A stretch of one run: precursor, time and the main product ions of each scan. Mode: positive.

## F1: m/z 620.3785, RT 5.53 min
|m/z|RelativeIntensity|
|:---|:---|
|558.0162|295|
|541.0079|94|
|540.0057|1000|
|477.9882|386|
|475.9929|179|
|457.9850|73|
|455.9875|181|
|415.9733|109|
|413.9770|129|
|393.9691|211|
|331.9544|125|
|324.2274|92|
|211.1466|110|
|148.0997|104|

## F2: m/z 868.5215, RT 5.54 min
|m/z|RelativeIntensity|
|:---|:---|
|841.5118|275|
|711.4042|464|
|614.3892|533|
|612.4071|548|
|608.3772|365|
|509.3094|292|
|499.2929|267|
|498.2922|1000|
|484.2758|450|
|413.2387|616|
|399.2260|309|
|381.2505|371|
|300.1552|422|
|296.1960|323|

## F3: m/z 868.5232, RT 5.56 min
|m/z|RelativeIntensity|
|:---|:---|
|725.4230|214|
|711.4069|345|
|614.3878|276|
|612.4079|387|
|608.3730|253|
|499.2944|275|
|498.2922|1000|
|484.2765|350|
|413.2389|479|
|399.2213|303|
|381.2510|353|
|300.1541|246|
|296.1997|242|
|286.1391|251|

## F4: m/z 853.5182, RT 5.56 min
|m/z|RelativeIntensity|
|:---|:---|
|796.4575|312|
|697.3923|578|
|613.4109|323|
|612.4088|829|
|598.3902|493|
|509.3091|454|
|498.2919|696|
|484.2765|1000|
|470.2612|377|
|399.2212|836|
|385.2060|448|
|381.2519|345|
|296.1961|522|
|286.1394|526|

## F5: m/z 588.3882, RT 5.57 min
|m/z|RelativeIntensity|
|:---|:---|
|423.2890|176|
|405.2777|119|
|377.2842|149|
|254.1635|138|
|253.1588|625|
|251.1434|177|
|236.1561|130|
|235.1488|267|
|225.1649|311|
|223.1497|138|
|215.1772|122|
|148.1003|1000|
|130.0897|320|
|102.0968|386|

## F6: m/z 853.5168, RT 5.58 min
|m/z|RelativeIntensity|
|:---|:---|
|711.4059|515|
|697.3931|510|
|683.3725|324|
|613.4116|370|
|612.4079|1000|
|598.3918|396|
|509.3086|284|
|498.2913|679|
|484.2760|820|
|470.2597|670|
|399.2219|665|
|385.2082|310|
|381.2485|494|
|296.1948|434|

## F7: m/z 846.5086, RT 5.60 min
|m/z|RelativeIntensity|
|:---|:---|
|826.5264|191|
|825.5219|381|
|782.4424|280|
|684.3766|268|
|683.3742|737|
|613.4105|230|
|612.4070|657|
|594.3611|348|
|509.3075|457|
|471.2645|245|
|470.2597|1000|
|385.2076|336|
|381.2492|359|
|296.1976|245|

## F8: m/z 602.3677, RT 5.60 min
|m/z|RelativeIntensity|
|:---|:---|
|324.2277|149|
|267.1346|176|
|257.1174|221|
|256.1304|196|
|249.1294|120|
|239.1426|195|
|221.1355|119|
|215.1745|143|
|211.1443|258|
|173.0975|122|
|149.1007|143|
|148.1005|1000|
|130.0903|299|
|102.0969|289|

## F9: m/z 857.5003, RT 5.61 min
|m/z|RelativeIntensity|
|:---|:---|
|684.3766|334|
|683.3732|641|
|613.4115|405|
|612.4084|970|
|608.3785|334|
|498.2924|431|
|484.2758|545|
|471.2647|359|
|470.2612|1000|
|399.2231|456|
|385.2060|501|
|381.2474|532|
|296.1981|522|
|286.1393|307|

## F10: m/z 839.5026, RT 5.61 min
|m/z|RelativeIntensity|
|:---|:---|
|739.4358|218|
|612.4053|274|
|608.3778|215|
|598.3920|353|
|527.3197|625|
|513.3098|262|
|512.3077|1000|
|484.2769|362|
|413.2405|503|
|399.2212|446|
|381.2504|437|
|300.1550|346|
|296.1972|493|
|286.1422|281|

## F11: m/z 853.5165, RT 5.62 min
|m/z|RelativeIntensity|
|:---|:---|
|782.4438|313|
|684.3719|270|
|683.3722|719|
|613.4102|350|
|612.4083|986|
|608.3759|391|
|509.3078|292|
|498.2917|348|
|484.2763|377|
|470.2595|1000|
|399.2241|272|
|385.2071|572|
|381.2492|584|
|296.1965|450|

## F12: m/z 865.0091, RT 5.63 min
|m/z|RelativeIntensity|
|:---|:---|
|711.4048|529|
|697.3865|828|
|634.3871|627|
|613.4100|424|
|612.4061|1000|
|498.2913|977|
|484.2756|1000|
|470.2625|573|
|413.2396|901|
|399.2231|544|
|385.2082|408|
|381.2471|572|
|300.1535|732|
|296.1960|572|

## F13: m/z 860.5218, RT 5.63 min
|m/z|RelativeIntensity|
|:---|:---|
|796.4635|344|
|711.4016|495|
|697.3882|744|
|613.4117|353|
|612.4074|1000|
|598.3932|496|
|498.2919|854|
|484.2770|728|
|413.2394|542|
|399.2232|378|
|385.2079|351|
|381.2474|436|
|300.1537|454|
|296.1951|404|

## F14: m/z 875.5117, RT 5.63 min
|m/z|RelativeIntensity|
|:---|:---|
|835.5065|324|
|725.4200|242|
|712.4100|252|
|711.4031|564|
|614.3890|291|
|609.3796|241|
|608.3748|513|
|512.3079|467|
|499.2939|253|
|498.2900|1000|
|413.2383|698|
|381.2476|346|
|300.1549|414|
|296.1978|274|

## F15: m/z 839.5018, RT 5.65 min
|m/z|RelativeIntensity|
|:---|:---|
|811.5049|212|
|697.3871|419|
|683.3729|341|
|612.4085|199|
|599.3925|233|
|598.3900|640|
|584.3763|244|
|509.3091|322|
|485.2786|217|
|484.2765|1000|
|399.2231|674|
|381.2486|290|
|296.1960|318|
|286.1399|359|

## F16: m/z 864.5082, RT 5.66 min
|m/z|RelativeIntensity|
|:---|:---|
|847.5037|376|
|711.4048|405|
|697.3859|739|
|634.3886|638|
|613.4097|330|
|612.4077|805|
|498.2911|753|
|485.2798|348|
|484.2751|1000|
|413.2404|554|
|399.2231|549|
|381.2485|436|
|300.1556|467|
|296.1969|435|

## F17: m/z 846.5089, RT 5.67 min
|m/z|RelativeIntensity|
|:---|:---|
|811.5054|267|
|796.4586|282|
|697.3896|651|
|599.3954|236|
|598.3914|609|
|584.3744|375|
|498.2912|229|
|485.2766|251|
|484.2758|1000|
|413.2385|250|
|399.2233|621|
|381.2479|290|
|296.1957|226|
|286.1397|281|

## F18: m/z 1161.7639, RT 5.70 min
|m/z|RelativeIntensity|
|:---|:---|
|948.6013|45|
|947.5963|89|
|554.3367|62|
|553.3348|161|
|541.3259|49|
|540.3223|294|
|539.3185|1000|
|468.2801|78|
|455.2698|103|
|454.2657|409|
|409.2798|111|
|355.1977|44|
|341.1820|208|
|242.1138|50|

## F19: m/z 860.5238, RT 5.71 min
|m/z|RelativeIntensity|
|:---|:---|
|839.5354|339|
|796.4578|250|
|698.3909|251|
|697.3879|777|
|613.4089|287|
|612.4066|809|
|608.3764|331|
|498.2917|254|
|485.2780|281|
|484.2755|1000|
|399.2229|455|
|385.2068|248|
|381.2490|397|
|296.1963|295|

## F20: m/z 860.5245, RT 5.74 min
|m/z|RelativeIntensity|
|:---|:---|
|796.4559|289|
|697.3885|673|
|613.4103|379|
|612.4068|1000|
|608.3763|359|
|509.3091|281|
|498.2914|623|
|484.2761|791|
|470.2598|502|
|413.2386|298|
|399.2225|337|
|385.2070|458|
|381.2496|534|
|296.1971|418|

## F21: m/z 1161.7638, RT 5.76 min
|m/z|RelativeIntensity|
|:---|:---|
|948.5931|45|
|947.5944|74|
|553.3345|65|
|541.3246|57|
|540.3195|314|
|539.3173|1000|
|455.2671|137|
|454.2653|600|
|409.2800|139|
|356.2025|51|
|355.1961|216|
|242.1142|67|

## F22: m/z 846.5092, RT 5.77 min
|m/z|RelativeIntensity|
|:---|:---|
|711.4000|421|
|697.3898|225|
|612.4080|273|
|599.3934|319|
|598.3922|608|
|584.3749|370|
|509.3068|352|
|499.2950|354|
|498.2911|1000|
|484.2750|498|
|399.2246|938|
|381.2482|312|
|296.1964|328|
|286.1392|575|

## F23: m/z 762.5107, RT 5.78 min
|m/z|RelativeIntensity|
|:---|:---|
|762.5103|1000|
|760.4929|9|
|744.5002|7|
|617.3975|10|
|389.7412|7|
|184.0751|10|

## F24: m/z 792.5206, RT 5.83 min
|m/z|RelativeIntensity|
|:---|:---|
|792.5212|1000|
|790.5058|13|
|775.5115|7|
|774.5110|14|
|762.5092|8|
|647.4121|13|
|562.3169|6|
|542.3248|6|
|534.3228|6|
|520.3402|9|
|483.2440|9|
|405.2446|5|
|184.0760|9|
|104.1120|6|

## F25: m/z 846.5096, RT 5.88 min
|m/z|RelativeIntensity|
|:---|:---|
|796.4625|223|
|698.3904|231|
|697.3876|615|
|613.4103|271|
|612.4066|799|
|612.3350|166|
|598.3927|170|
|509.3066|256|
|485.2784|276|
|484.2752|1000|
|399.2222|531|
|381.2476|327|
|296.1968|277|
|286.1393|243|

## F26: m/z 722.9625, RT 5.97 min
|m/z|RelativeIntensity|
|:---|:---|
|455.2675|150|
|454.2648|582|
|440.2492|394|
|410.2832|117|
|409.2797|522|
|383.2282|340|
|370.2166|163|
|369.2122|779|
|355.1964|475|
|324.2281|279|
|298.1756|137|
|257.1324|121|
|256.1294|1000|
|215.1767|219|

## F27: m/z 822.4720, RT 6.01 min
|m/z|RelativeIntensity|
|:---|:---|
|455.2672|88|
|454.2646|452|
|370.2162|151|
|369.2119|849|
|341.2167|65|
|284.1612|41|
|257.1320|135|
|256.1295|1000|
|128.0752|42|

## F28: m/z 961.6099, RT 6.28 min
|m/z|RelativeIntensity|
|:---|:---|
|555.3243|199|
|554.3210|738|
|553.3336|673|
|470.2692|225|
|469.2667|923|
|468.2802|1000|
|409.2801|169|
|370.2145|170|
|369.2119|867|
|357.1854|159|
|356.1807|952|
|324.2283|202|
|257.1160|278|
|256.1295|599|

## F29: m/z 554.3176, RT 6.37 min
|m/z|RelativeIntensity|
|:---|:---|
|469.2629|52|
|370.1967|219|
|342.2042|86|
|258.1157|94|
|257.1141|1000|
|256.1306|151|
|215.1411|61|
|128.0743|188|
|102.0601|135|

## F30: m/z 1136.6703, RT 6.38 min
|m/z|RelativeIntensity|
|:---|:---|
|1136.6710|143|
|911.5480|78|
|910.5441|287|
|909.5415|563|
|825.4910|172|
|824.4893|375|
|727.4266|80|
|726.4213|367|
|725.4188|902|
|626.3499|141|
|499.2941|279|
|498.2909|1000|
|413.2387|313|
|300.1550|154|

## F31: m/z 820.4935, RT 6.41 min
|m/z|RelativeIntensity|
|:---|:---|
|455.2683|106|
|454.2654|444|
|370.2159|130|
|369.2122|774|
|341.2164|87|
|282.1822|65|
|257.1326|140|
|256.1292|1000|
|128.0756|54|

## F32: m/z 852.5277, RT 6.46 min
|m/z|RelativeIntensity|
|:---|:---|
|825.5193|592|
|794.4790|331|
|696.4127|376|
|695.4089|955|
|613.4100|323|
|612.4077|1000|
|594.3597|547|
|509.3069|464|
|482.2957|889|
|468.2809|721|
|383.2281|727|
|381.2485|391|
|296.1969|274|
|270.1442|311|

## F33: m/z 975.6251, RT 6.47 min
|m/z|RelativeIntensity|
|:---|:---|
|569.3450|92|
|568.3428|294|
|567.3492|637|
|484.2875|96|
|483.2874|421|
|482.2961|1000|
|409.2811|125|
|371.2049|53|
|370.2028|318|
|369.2130|981|
|324.2278|126|
|257.1173|129|
|256.1294|664|
|128.0748|51|

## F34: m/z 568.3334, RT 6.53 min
|m/z|RelativeIntensity|
|:---|:---|
|371.1994|48|
|370.1961|250|
|342.2010|86|
|258.1157|119|
|257.1130|1000|
|256.1290|93|
|128.0741|194|
|102.0601|123|

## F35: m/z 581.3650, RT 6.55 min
|m/z|RelativeIntensity|
|:---|:---|
|384.2323|51|
|383.2285|210|
|355.2317|45|
|271.1478|153|
|270.1449|1000|
|242.1506|106|
|214.1552|77|
|142.0894|180|
|114.0967|65|
|101.0761|138|

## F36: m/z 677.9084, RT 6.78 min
|m/z|RelativeIntensity|
|:---|:---|
|595.3776|354|
|558.2796|200|
|482.2827|172|
|399.2462|137|
|320.2239|116|
|319.2235|1000|
|312.1509|312|
|285.2247|181|
|284.2217|365|
|266.2148|107|
|257.2318|223|
|256.2268|756|
|199.0670|119|
|184.0733|185|

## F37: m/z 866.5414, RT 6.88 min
|m/z|RelativeIntensity|
|:---|:---|
|709.4250|390|
|695.4100|229|
|612.4071|462|
|610.3884|345|
|608.3741|244|
|523.3260|183|
|509.3074|207|
|496.3125|240|
|483.3014|261|
|482.2970|1000|
|397.2439|431|
|381.2483|377|
|296.1982|251|
|284.1594|303|

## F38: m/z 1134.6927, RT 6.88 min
|m/z|RelativeIntensity|
|:---|:---|
|894.5502|156|
|893.5535|264|
|809.4875|74|
|808.4955|188|
|711.4085|72|
|710.4254|178|
|709.4237|384|
|498.3009|82|
|497.3138|424|
|496.3122|1000|
|482.2943|68|
|398.2447|117|
|397.2444|383|
|284.1602|180|

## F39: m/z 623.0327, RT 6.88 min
|m/z|RelativeIntensity|
|:---|:---|
|623.0326|1000|
|558.0172|344|
|541.0078|103|
|540.0055|991|
|477.9891|388|
|475.9931|186|
|455.9863|183|
|415.9727|143|
|413.9751|141|
|393.9685|230|
|331.9537|132|
|324.2259|95|
|296.1955|224|
|211.1460|165|

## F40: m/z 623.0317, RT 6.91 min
|m/z|RelativeIntensity|
|:---|:---|
|623.0305|1000|
|558.0173|288|
|540.0048|960|
|477.9872|357|
|475.9953|196|
|455.9873|174|
|415.9732|103|
|413.9733|141|
|393.9710|209|
|381.2484|279|
|331.9522|135|
|296.1965|674|
|211.1456|377|
|183.1508|160|

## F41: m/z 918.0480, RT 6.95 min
|m/z|RelativeIntensity|
|:---|:---|
|918.0488|1000|
|915.5343|35|
|915.0452|41|
|914.5390|35|
|889.5511|25|
|740.4404|19|
|739.4344|46|
|649.4061|16|
|648.4030|53|
|634.3832|17|
|513.3120|44|
|512.3091|128|
|413.2380|48|
|300.1524|28|

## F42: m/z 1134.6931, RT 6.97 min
|m/z|RelativeIntensity|
|:---|:---|
|894.5568|162|
|893.5488|281|
|809.4966|127|
|808.4957|217|
|711.4365|69|
|710.4293|255|
|709.4245|648|
|610.3557|117|
|496.3154|110|
|483.2985|222|
|482.2969|1000|
|398.2469|82|
|397.2440|446|
|284.1589|204|

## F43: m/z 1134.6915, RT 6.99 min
|m/z|RelativeIntensity|
|:---|:---|
|894.5564|202|
|893.5408|299|
|808.4928|173|
|710.4254|211|
|709.4247|634|
|512.3112|133|
|497.3159|329|
|496.3123|1000|
|483.2970|121|
|482.3009|292|
|413.2416|101|
|398.2465|153|
|397.2458|465|
|284.1612|266|

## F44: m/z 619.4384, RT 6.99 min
|m/z|RelativeIntensity|
|:---|:---|
|619.4404|835|
|558.0170|332|
|541.0082|75|
|540.0052|1000|
|477.9885|363|
|475.9923|192|
|457.9830|62|
|455.9848|182|
|415.9713|104|
|413.9779|152|
|393.9706|208|
|351.9628|63|
|331.9528|112|
|289.9457|62|

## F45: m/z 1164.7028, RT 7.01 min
|m/z|RelativeIntensity|
|:---|:---|
|924.5635|142|
|923.5570|317|
|839.5015|93|
|838.5043|184|
|740.4392|243|
|739.4368|488|
|641.3694|48|
|640.3666|92|
|513.3100|313|
|512.3073|1000|
|414.2408|73|
|413.2377|343|
|300.1569|153|
|282.1445|47|

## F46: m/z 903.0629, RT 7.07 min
|m/z|RelativeIntensity|
|:---|:---|
|867.5685|160|
|740.4403|163|
|739.4354|387|
|634.3896|148|
|627.4249|152|
|626.4230|385|
|622.3931|173|
|526.3235|156|
|513.3093|266|
|512.3067|1000|
|413.2392|451|
|381.2495|157|
|300.1555|253|
|296.1963|160|

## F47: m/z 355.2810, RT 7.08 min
|m/z|RelativeIntensity|
|:---|:---|
|355.2803|1000|
|339.3846|39|
|338.3782|135|
|298.3410|14|
|297.3327|23|
|296.3320|82|
|282.3271|23|
|233.1594|11|
|184.0690|26|
|149.0952|13|
|135.0841|15|
|117.0784|17|
|110.1156|14|
|100.1196|12|

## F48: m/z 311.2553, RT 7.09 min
|m/z|RelativeIntensity|
|:---|:---|
|311.2558|1000|
|307.1762|54|
|242.1610|54|
|230.1449|57|
|195.1212|59|
|194.0864|54|
|165.0959|67|
|148.1259|76|
|137.0961|55|
|135.1188|53|
|130.0771|67|
|119.0913|114|
|107.0893|56|
|95.0914|122|

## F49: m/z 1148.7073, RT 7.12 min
|m/z|RelativeIntensity|
|:---|:---|
|1148.7188|41|
|908.5619|94|
|907.5599|142|
|823.5071|78|
|822.5118|110|
|724.4412|195|
|723.4409|385|
|624.3725|67|
|498.2921|60|
|497.3148|272|
|496.3121|1000|
|398.2478|70|
|397.2421|289|
|284.1606|140|

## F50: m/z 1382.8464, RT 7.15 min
|m/z|RelativeIntensity|
|:---|:---|
|1382.8448|1000|
|1365.8497|234|
|1364.8383|249|
|1072.5941|221|
|1071.5869|292|
|1053.5970|174|
|873.5267|180|
|869.5244|154|
|760.4516|320|
|736.4886|148|
|643.3614|148|
|623.4041|409|
|510.3207|240|
|184.0742|199|

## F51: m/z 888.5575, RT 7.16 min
|m/z|RelativeIntensity|
|:---|:---|
|725.4254|412|
|634.3900|637|
|626.4229|414|
|612.4094|511|
|512.3075|1000|
|498.2932|745|
|496.3123|790|
|482.2967|799|
|413.2386|729|
|397.2428|681|
|381.2488|531|
|300.1561|500|
|296.1972|490|
|284.1610|661|

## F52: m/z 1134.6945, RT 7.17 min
|m/z|RelativeIntensity|
|:---|:---|
|1134.6787|185|
|894.5595|139|
|893.5522|402|
|808.4907|274|
|710.4405|285|
|709.4266|772|
|610.3522|171|
|498.3109|183|
|497.3152|174|
|496.3033|157|
|483.3011|664|
|482.2972|1000|
|397.2422|643|
|284.1608|340|

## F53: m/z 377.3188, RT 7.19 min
|m/z|RelativeIntensity|
|:---|:---|
|377.3203|550|
|253.1937|58|
|252.1904|44|
|251.1767|57|
|197.1348|82|
|171.1194|92|
|160.1235|88|
|159.1197|757|
|158.1074|173|
|157.1041|1000|
|155.0885|50|
|149.1351|200|
|142.0823|113|
|107.0915|47|

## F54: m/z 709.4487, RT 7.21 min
|m/z|RelativeIntensity|
|:---|:---|
|709.4467|775|
|607.3471|695|
|573.3434|400|
|563.3521|476|
|549.3386|933|
|461.2489|513|
|447.2330|1000|
|423.2348|635|
|407.2352|387|
|389.2282|357|
|335.1449|377|
|263.1270|862|
|223.1325|503|
|211.0561|427|

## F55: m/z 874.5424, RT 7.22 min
|m/z|RelativeIntensity|
|:---|:---|
|725.4218|325|
|709.4272|338|
|622.3917|322|
|613.4104|421|
|612.4055|1000|
|512.3068|445|
|498.2922|891|
|496.3117|408|
|482.2956|729|
|413.2406|619|
|397.2458|431|
|381.2511|640|
|300.1548|389|
|296.1991|420|

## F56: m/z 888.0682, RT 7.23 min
|m/z|RelativeIntensity|
|:---|:---|
|868.5725|112|
|867.5693|253|
|822.5078|121|
|724.4437|173|
|723.4409|413|
|627.4266|181|
|626.4239|474|
|622.3918|194|
|537.3388|102|
|497.3150|285|
|496.3122|1000|
|397.2430|447|
|381.2480|179|
|284.1606|269|

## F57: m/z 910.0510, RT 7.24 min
|m/z|RelativeIntensity|
|:---|:---|
|910.0530|1000|
|889.5437|152|
|723.4422|124|
|649.4064|91|
|648.4064|179|
|526.3219|85|
|513.3057|80|
|512.3055|254|
|497.3184|101|
|496.3114|480|
|449.3028|82|
|413.2365|131|
|397.2433|167|
|284.1624|102|

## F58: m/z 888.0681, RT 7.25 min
|m/z|RelativeIntensity|
|:---|:---|
|867.5676|150|
|724.4440|137|
|723.4408|338|
|627.4258|127|
|626.4229|360|
|622.3922|200|
|612.4092|123|
|497.3148|287|
|496.3124|1000|
|398.2471|119|
|397.2433|477|
|381.2484|216|
|296.1960|140|
|284.1609|288|

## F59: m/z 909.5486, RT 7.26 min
|m/z|RelativeIntensity|
|:---|:---|
|909.5422|540|
|889.5456|314|
|739.4326|468|
|648.3992|501|
|513.3087|408|
|512.3070|1000|
|498.2938|421|
|496.3092|843|
|481.2900|310|
|449.2950|540|
|414.2397|335|
|413.2407|821|
|397.2406|346|
|300.1538|409|

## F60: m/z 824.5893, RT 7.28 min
|m/z|RelativeIntensity|
|:---|:---|
|789.5710|146|
|788.5652|346|
|773.5789|436|
|772.5789|719|
|756.5779|296|
|719.4861|203|
|718.4898|255|
|513.3609|366|
|512.3560|938|
|496.3658|485|
|494.3484|357|
|236.1493|1000|
|184.0742|363|
|144.1032|167|

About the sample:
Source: Trachymyrmex septentrionalis fungus garden with Trichoderma
MS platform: impact
Study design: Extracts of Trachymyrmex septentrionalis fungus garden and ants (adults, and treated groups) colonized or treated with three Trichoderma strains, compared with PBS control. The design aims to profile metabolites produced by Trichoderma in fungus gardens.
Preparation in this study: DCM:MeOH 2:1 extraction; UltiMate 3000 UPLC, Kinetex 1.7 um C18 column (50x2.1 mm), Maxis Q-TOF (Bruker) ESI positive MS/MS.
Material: fungus garden
Treatment: Trichoderma sp. JKS1921
Extract: dichloromethane-methanol 2:1
Dataset: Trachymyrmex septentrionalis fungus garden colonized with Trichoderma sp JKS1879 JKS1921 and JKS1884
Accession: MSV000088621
